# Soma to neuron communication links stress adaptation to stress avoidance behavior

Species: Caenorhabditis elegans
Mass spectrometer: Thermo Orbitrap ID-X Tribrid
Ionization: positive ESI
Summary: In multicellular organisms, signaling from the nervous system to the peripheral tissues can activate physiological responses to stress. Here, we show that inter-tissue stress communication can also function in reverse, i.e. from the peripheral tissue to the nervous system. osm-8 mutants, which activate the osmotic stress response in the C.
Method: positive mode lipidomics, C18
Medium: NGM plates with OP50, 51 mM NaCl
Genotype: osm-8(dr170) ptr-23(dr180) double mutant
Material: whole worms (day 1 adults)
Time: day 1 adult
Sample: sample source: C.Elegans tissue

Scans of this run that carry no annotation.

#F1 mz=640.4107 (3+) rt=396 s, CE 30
> 166.1591 56,
> 184.0736 71,
> 202.1098 33,
> 202.8409 32,
> 331.6497 31,
> 567.3688 38,
> 567.5745 31,
> 628.4214 100,
> 628.7590 95,
> 629.0898 60,
> 640.4162 46,
> 859.5532 35,
> 919.8890 34

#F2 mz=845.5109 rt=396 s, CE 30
> 124.9994 8,
> 181.0266 14,
> 184.0731 90,
> 339.9900 8,
> 341.1808 26,
> 375.6799 9,
> 524.3153 100,
> 525.3190 22,
> 543.2902 13,
> 662.4803 12,
> 686.2513 11,
> 767.0983 10

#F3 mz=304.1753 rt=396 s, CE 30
> 59.3175 89,
> 83.7069 85,
> 126.9682 100,
> 180.6927 92,
> 256.7279 99

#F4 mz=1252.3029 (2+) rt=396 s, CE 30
> 184.0730 100,
> 185.0759 12,
> 186.0796 6,
> 524.3123 22,
> 525.3213 11,
> 665.4569 18,
> 666.4590 19,
> 667.4625 16,
> 790.4589 7,
> 826.5408 8,
> 827.5456 6,
> 848.5179 8,
> 849.5238 17,
> 850.5214 19

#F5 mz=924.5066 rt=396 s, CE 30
> 110.1386 35,
> 110.8529 35,
> 114.9189 33,
> 117.0572 27,
> 134.8608 29,
> 184.0749 38,
> 282.0422 31,
> 341.1808 73,
> 366.4346 33,
> 524.3182 100,
> 622.2805 42,
> 864.4927 64

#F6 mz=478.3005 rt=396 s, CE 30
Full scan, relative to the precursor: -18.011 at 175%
> 55.9939 100,
> 88.1119 88,
> 132.0836 88,
> 293.3340 70

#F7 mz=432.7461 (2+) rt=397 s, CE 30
> 119.0846 19,
> 341.1778 100,
> 489.8603 18,
> 524.3146 46

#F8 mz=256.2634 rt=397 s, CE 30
> 51.0175 17,
> 92.1177 21,
> 122.8983 17,
> 172.0533 16,
> 256.2643 100

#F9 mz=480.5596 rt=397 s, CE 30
> 51.6871 85,
> 104.4642 74,
> 114.6343 83,
> 120.0572 100,
> 285.7998 78,
> 325.9176 80

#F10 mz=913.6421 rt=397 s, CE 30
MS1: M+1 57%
> 149.3477 32,
> 184.0743 100,
> 305.4686 31,
> 890.9921 34

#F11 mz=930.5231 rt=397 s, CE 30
> 119.0684 12,
> 146.9814 33,
> 182.8508 14,
> 184.0739 36,
> 332.2430 16,
> 665.4532 100,
> 789.4464 36,
> 848.5201 33

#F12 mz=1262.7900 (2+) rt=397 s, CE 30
> 665.4533 93,
> 666.4567 100,
> 667.4636 38,
> 766.2932 9,
> 789.4460 36,
> 790.4536 36,
> 848.5234 33,
> 849.5259 54,
> 850.5314 20,
> 1039.8583 10

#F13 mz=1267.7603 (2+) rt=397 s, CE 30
> 184.0732 64,
> 363.9876 7,
> 524.3129 100,
> 525.3198 25,
> 826.5475 13,
> 883.4635 10,
> 1203.1729 8,
> 1709.0178 7

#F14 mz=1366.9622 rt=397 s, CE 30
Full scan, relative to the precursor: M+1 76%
> 184.0732 100,
> 185.0771 6,
> 826.5331 2,
> 827.5410 5

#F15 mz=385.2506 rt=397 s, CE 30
> 57.0701 98,
> 58.9870 97,
> 91.9497 82,
> 95.0856 84,
> 97.0650 84,
> 109.0649 97,
> 109.1015 84,
> 115.0759 100,
> 121.8324 84,
> 169.8771 90

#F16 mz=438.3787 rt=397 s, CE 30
> 57.9582 64,
> 89.0597 79,
> 90.0861 72,
> 123.1170 100,
> 124.0761 58,
> 183.8065 81,
> 252.0193 66

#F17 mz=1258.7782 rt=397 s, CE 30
> 184.0739 22,
> 198.0903 11,
> 341.1783 21,
> 524.3165 100,
> 525.3181 32,
> 529.6006 8,
> 587.0511 8,
> 643.4747 9,
> 687.0517 9,
> 846.0085 10,
> 864.4819 17,
> 982.0547 9,
> 1166.7157 18,
> 1167.7019 14

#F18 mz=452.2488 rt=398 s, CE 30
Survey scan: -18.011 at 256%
> 89.0591 97,
> 145.0983 81,
> 150.9796 92,
> 312.7125 100,
> 353.7753 87,
> 363.2431 95

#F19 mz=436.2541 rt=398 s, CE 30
> 87.6329 69,
> 94.9732 66,
> 149.0238 100,
> 212.8471 67,
> 425.5646 71

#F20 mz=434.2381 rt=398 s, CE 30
> 64.0153 90,
> 112.7666 99,
> 146.4482 100,
> 176.7701 88,
> 230.3652 96,
> 335.1611 100,
> 348.8904 88

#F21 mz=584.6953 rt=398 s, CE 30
> 84.0807 100,
> 89.0599 78,
> 120.0573 75,
> 123.1166 61,
> 133.0856 78,
> 166.1597 54,
> 202.1076 83,
> 216.1232 78,
> 330.9584 33,
> 377.3181 31

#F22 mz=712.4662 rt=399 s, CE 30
> 86.8652 54,
> 87.9469 59,
> 116.0694 57,
> 184.0744 100,
> 275.7094 57

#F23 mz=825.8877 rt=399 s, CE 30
> 184.0734 100

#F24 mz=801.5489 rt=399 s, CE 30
> 86.0964 4,
> 184.0732 100,
> 185.0771 4,
> 219.1742 53

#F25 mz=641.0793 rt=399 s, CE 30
> 72.9768 50,
> 84.0807 49,
> 120.0575 71,
> 123.1167 66,
> 184.0733 100,
> 202.1075 58,
> 285.1848 49,
> 628.7538 80

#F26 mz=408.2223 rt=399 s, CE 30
> 54.2198 89,
> 60.5794 90,
> 147.1206 84,
> 349.4802 100

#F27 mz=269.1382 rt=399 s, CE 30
> 85.9953 93,
> 95.9385 94,
> 109.1015 100

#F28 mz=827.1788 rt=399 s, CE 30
> 184.0733 100,
> 185.0765 4

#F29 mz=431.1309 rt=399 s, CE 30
> 71.0952 82,
> 103.3986 100,
> 125.6706 98,
> 194.3527 76,
> 206.3783 78,
> 242.6059 85,
> 348.7230 99

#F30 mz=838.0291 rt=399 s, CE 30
> 124.9996 3,
> 146.9817 3,
> 184.0734 100,
> 185.0766 2,
> 524.3137 4,
> 665.4537 5,
> 666.4577 3

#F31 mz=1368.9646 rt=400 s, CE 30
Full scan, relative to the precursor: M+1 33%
> 184.0732 100,
> 185.0762 20,
> 186.0789 5,
> 319.3663 4,
> 380.4250 3,
> 827.5436 5,
> 985.7338 5

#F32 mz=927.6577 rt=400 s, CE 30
> 112.8563 32,
> 184.0736 100,
> 283.7348 29,
> 637.6533 29

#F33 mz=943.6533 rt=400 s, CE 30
> 104.1073 3,
> 141.1223 3,
> 184.0732 100,
> 184.0932 5,
> 222.0325 3,
> 300.0136 8,
> 301.0122 10,
> 302.0109 4,
> 414.1090 3,
> 494.7277 3,
> 524.3122 19,
> 525.3188 3,
> 700.0390 3,
> 826.5364 4

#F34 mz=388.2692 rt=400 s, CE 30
> 67.3591 58,
> 78.3735 69,
> 81.3065 64,
> 88.1122 100,
> 159.2102 61,
> 211.5149 63,
> 345.6462 71

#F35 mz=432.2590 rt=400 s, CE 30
> 87.9746 47,
> 88.1118 65,
> 109.8490 39,
> 192.1512 36,
> 341.1807 100

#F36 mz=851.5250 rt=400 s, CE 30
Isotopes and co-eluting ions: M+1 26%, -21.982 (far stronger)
> 125.0000 6,
> 146.9817 37,
> 184.0731 100,
> 185.0774 8,
> 357.3403 6,
> 666.4561 13,
> 667.4586 38,
> 668.4643 59,
> 721.7706 7,
> 791.4631 7,
> 792.4599 9

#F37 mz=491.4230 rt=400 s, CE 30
> 178.2882 81,
> 287.0559 100,
> 400.9299 84,
> 428.2514 89

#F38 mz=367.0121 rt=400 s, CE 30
> 63.6262 91,
> 70.7937 85,
> 88.5692 85,
> 90.4410 98,
> 137.7239 100,
> 140.0753 94,
> 205.9578 95

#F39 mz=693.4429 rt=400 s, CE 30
> 111.9225 96,
> 403.9139 100

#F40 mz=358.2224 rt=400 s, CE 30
> 88.1123 100,
> 142.0473 66,
> 268.7894 74,
> 299.3603 61,
> 345.3559 73

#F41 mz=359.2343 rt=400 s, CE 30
> 50.3564 79,
> 153.8898 68,
> 183.6288 100,
> 215.6095 64,
> 328.6136 71

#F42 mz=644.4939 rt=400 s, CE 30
> 89.0595 89,
> 125.9180 37,
> 133.0862 100,
> 152.1245 45,
> 184.0739 99

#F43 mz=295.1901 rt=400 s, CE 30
> 58.0824 79,
> 63.7798 91,
> 65.2320 99,
> 70.4094 81,
> 92.5869 91,
> 150.2865 100

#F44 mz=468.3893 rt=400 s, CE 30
> 89.0599 100,
> 96.9334 56,
> 133.0864 68,
> 321.6562 70,
> 359.3069 60,
> 450.7042 54

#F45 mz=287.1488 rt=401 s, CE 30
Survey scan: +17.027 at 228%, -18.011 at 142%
> 66.9106 100,
> 77.9557 84,
> 125.1028 83,
> 251.0008 84

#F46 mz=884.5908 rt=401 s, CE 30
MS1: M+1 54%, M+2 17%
> 184.0733 100,
> 826.5367 4

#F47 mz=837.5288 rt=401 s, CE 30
> 124.9997 3,
> 146.9822 5,
> 184.0731 100,
> 185.0766 8,
> 524.3117 4,
> 665.4523 9

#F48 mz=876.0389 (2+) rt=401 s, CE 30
> 166.1589 40,
> 184.0737 14,
> 202.1071 13,
> 216.1227 28,
> 285.1815 12,
> 298.2009 11,
> 367.2599 10,
> 467.3125 9,
> 485.2875 11,
> 857.5519 100,
> 858.0516 99,
> 858.5544 55,
> 1548.9423 21,
> 1549.9479 21

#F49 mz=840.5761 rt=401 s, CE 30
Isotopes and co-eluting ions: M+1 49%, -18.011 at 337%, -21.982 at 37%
> 184.0731 100,
> 185.0760 6,
> 186.0789 2

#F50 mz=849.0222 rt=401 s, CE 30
> 91.0542 2,
> 93.0696 3,
> 119.0855 2,
> 131.0853 3,
> 146.9816 62,
> 184.0733 17,
> 359.2588 3,
> 487.2225 6,
> 643.4736 4,
> 644.4730 3,
> 665.4538 100,
> 666.4571 51,
> 789.4471 16,
> 790.4504 10

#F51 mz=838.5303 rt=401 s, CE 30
> 124.9996 3,
> 184.0732 100,
> 185.0765 3,
> 665.4514 3

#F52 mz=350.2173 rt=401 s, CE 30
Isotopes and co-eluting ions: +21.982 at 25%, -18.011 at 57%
> 62.1925 97,
> 83.0398 93,
> 83.2090 79,
> 102.5821 100,
> 119.6817 89,
> 273.2792 91

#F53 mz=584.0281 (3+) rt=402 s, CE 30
> 202.1074 50,
> 216.1234 70,
> 298.2008 35,
> 371.2293 53,
> 391.7459 43,
> 572.0379 82,
> 572.3655 59,
> 584.0312 42,
> 630.0962 37,
> 774.9736 100,
> 775.4717 66,
> 1640.8453 37

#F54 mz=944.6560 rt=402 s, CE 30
> 184.0728 100,
> 302.0097 13,
> 524.3139 21

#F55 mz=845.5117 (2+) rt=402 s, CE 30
> 184.0732 100,
> 185.0761 4,
> 198.4699 3,
> 234.3412 3,
> 256.0959 3,
> 296.4532 3,
> 524.3157 6,
> 662.4872 8,
> 663.4995 13,
> 786.4796 5,
> 787.4816 5,
> 919.1525 3,
> 1176.3668 3,
> 1424.8730 3

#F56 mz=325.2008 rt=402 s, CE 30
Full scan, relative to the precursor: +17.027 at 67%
> 102.7207 87,
> 107.1221 69,
> 123.0806 100,
> 140.2848 69

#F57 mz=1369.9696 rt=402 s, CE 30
> 184.0738 100,
> 210.2507 28,
> 845.4915 31,
> 1113.4652 33

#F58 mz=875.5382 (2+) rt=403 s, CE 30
> 166.1586 47,
> 184.0727 48,
> 216.1232 23,
> 284.1858 19,
> 298.2029 21,
> 367.2608 20,
> 693.5128 19,
> 857.5464 45,
> 858.0491 55,
> 858.5562 100,
> 859.0486 41,
> 877.5553 20,
> 1549.9583 17,
> 1550.9523 21

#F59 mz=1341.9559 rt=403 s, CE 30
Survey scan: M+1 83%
> 184.0733 100,
> 186.4644 10,
> 255.4583 11,
> 255.4933 10,
> 344.9774 12,
> 475.5098 10

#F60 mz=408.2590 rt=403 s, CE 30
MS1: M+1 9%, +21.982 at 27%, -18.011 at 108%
> 80.0494 83,
> 127.9477 89,
> 347.0218 100,
> 398.8765 81

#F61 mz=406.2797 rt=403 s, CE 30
> 51.1158 54,
> 61.7183 65,
> 66.7538 56,
> 67.2900 57,
> 67.9080 63,
> 88.1120 100

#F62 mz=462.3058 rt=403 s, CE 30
> 58.9088 60,
> 88.1116 82,
> 102.1276 100,
> 111.0803 80,
> 233.8248 58,
> 307.1687 53

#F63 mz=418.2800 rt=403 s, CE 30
> 74.0962 49,
> 88.1117 100,
> 112.0749 39,
> 145.8562 37,
> 153.8985 40,
> 209.0517 40,
> 220.7432 36,
> 244.8862 42

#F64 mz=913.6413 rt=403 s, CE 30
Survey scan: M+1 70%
> 104.0359 40,
> 184.0743 100,
> 226.8306 34,
> 463.8372 35

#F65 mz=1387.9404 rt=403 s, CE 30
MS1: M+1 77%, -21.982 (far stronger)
> 347.5561 100,
> 444.1070 82,
> 1131.6517 93

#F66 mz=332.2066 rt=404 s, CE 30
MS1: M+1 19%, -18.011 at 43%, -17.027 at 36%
> 88.1124 96,
> 93.8808 80,
> 167.0349 77,
> 169.0866 100,
> 203.9644 81

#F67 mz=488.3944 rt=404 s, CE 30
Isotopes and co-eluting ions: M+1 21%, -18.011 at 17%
> 59.0604 51,
> 74.0405 43,
> 88.1119 100,
> 117.8395 47

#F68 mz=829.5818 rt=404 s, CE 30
> 124.9996 3,
> 184.0731 100,
> 185.0766 23,
> 186.0776 15

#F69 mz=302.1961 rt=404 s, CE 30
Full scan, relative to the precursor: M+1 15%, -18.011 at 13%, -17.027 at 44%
> 93.0318 100

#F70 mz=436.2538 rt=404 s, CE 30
> 57.7396 14,
> 65.4526 14,
> 86.6402 14,
> 109.2250 16,
> 120.3040 17,
> 136.3428 16,
> 143.6595 15,
> 147.2002 14,
> 149.0234 100,
> 166.0139 15,
> 167.0332 17,
> 186.4033 15,
> 205.4984 14

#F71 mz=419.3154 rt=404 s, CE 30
> 57.0698 39,
> 59.0602 80,
> 71.0853 72,
> 85.1012 38,
> 149.0237 100,
> 228.2713 37,
> 273.7842 35

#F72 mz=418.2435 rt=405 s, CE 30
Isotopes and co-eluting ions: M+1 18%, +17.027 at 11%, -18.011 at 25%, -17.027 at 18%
> 52.1358 43,
> 60.5232 52,
> 88.1122 100,
> 96.3581 44,
> 102.1279 55,
> 214.4974 42

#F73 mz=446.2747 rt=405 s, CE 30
> 88.1122 100,
> 102.1277 48,
> 169.0844 43,
> 263.9855 40,
> 368.9542 38

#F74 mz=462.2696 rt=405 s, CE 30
> 88.1120 100,
> 102.1275 96,
> 159.0661 74,
> 433.0912 58

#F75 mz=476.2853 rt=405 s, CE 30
> 59.0605 100,
> 88.1122 74,
> 103.0784 54,
> 107.9819 64,
> 123.0796 69,
> 390.4348 51

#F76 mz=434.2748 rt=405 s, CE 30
> 78.1087 45,
> 88.1120 100,
> 95.0853 52,
> 104.8524 48,
> 107.8673 48,
> 202.1098 67,
> 312.0538 45

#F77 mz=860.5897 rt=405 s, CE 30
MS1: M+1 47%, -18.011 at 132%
> 184.0733 100,
> 324.9236 5,
> 433.0580 5,
> 596.6669 4,
> 677.4952 7

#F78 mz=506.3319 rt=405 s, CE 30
> 88.1121 100,
> 97.0649 29,
> 105.1418 30,
> 123.1177 26,
> 227.1798 26,
> 478.9210 29,
> 494.8873 27

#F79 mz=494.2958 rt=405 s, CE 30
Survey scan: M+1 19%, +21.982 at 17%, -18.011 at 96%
> 53.5692 68,
> 57.0204 66,
> 59.0602 100,
> 65.9326 58,
> 78.6217 61

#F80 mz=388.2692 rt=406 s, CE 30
> 59.0607 18,
> 88.1119 100,
> 114.0942 18,
> 169.0857 24

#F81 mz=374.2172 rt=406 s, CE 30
> 56.2945 38,
> 74.6955 36,
> 80.2487 50,
> 88.1118 100,
> 94.1521 33,
> 96.8584 36,
> 341.5064 36

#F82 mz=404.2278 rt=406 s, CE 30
> 88.1121 100,
> 89.9583 32,
> 97.2477 30,
> 98.3855 32,
> 106.9025 30,
> 311.6166 32

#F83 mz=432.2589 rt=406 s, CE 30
> 88.1122 100,
> 97.0640 21,
> 142.9114 21,
> 207.2152 21

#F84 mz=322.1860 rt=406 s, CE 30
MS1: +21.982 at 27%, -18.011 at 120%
> 56.7408 97,
> 66.0531 90,
> 69.3255 87,
> 75.1878 92,
> 97.0645 97,
> 122.7383 100,
> 135.9272 94,
> 143.5538 89,
> 179.4833 100

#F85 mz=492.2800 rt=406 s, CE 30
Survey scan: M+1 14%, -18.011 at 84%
> 59.0605 80,
> 97.0649 86,
> 102.1272 100,
> 311.8094 82,
> 384.2786 67,
> 464.3907 80,
> 469.0247 72

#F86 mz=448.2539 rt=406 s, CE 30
> 52.2575 18,
> 52.7371 17,
> 88.1119 100,
> 95.8562 17,
> 106.6046 16,
> 208.3340 21,
> 373.3378 19

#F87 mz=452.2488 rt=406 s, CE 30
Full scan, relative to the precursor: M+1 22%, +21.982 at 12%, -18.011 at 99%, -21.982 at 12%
> 89.0598 89,
> 133.0860 100,
> 155.0565 61,
> 184.1055 61,
> 222.2276 57

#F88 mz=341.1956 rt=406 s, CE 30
> 88.1123 100,
> 310.1238 86

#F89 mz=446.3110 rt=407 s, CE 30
> 67.9320 32,
> 88.1119 100,
> 109.3551 31,
> 184.7641 34

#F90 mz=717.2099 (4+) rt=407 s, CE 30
> 202.1074 19,
> 216.1230 24,
> 285.1812 8,
> 375.7671 8,
> 426.2767 8,
> 476.3197 9,
> 485.2868 8,
> 533.3344 8,
> 601.0616 8,
> 663.4343 9,
> 663.6840 9,
> 717.2111 100,
> 768.4724 10,
> 895.2297 7

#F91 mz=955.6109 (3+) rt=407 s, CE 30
> 202.1074 34,
> 216.1231 81,
> 284.1860 13,
> 285.1819 25,
> 367.2630 17,
> 385.2710 13,
> 485.2875 16,
> 568.3635 13,
> 768.4637 17,
> 850.5414 14,
> 955.6135 100,
> 1051.6418 13,
> 1151.7385 13,
> 1284.8232 16
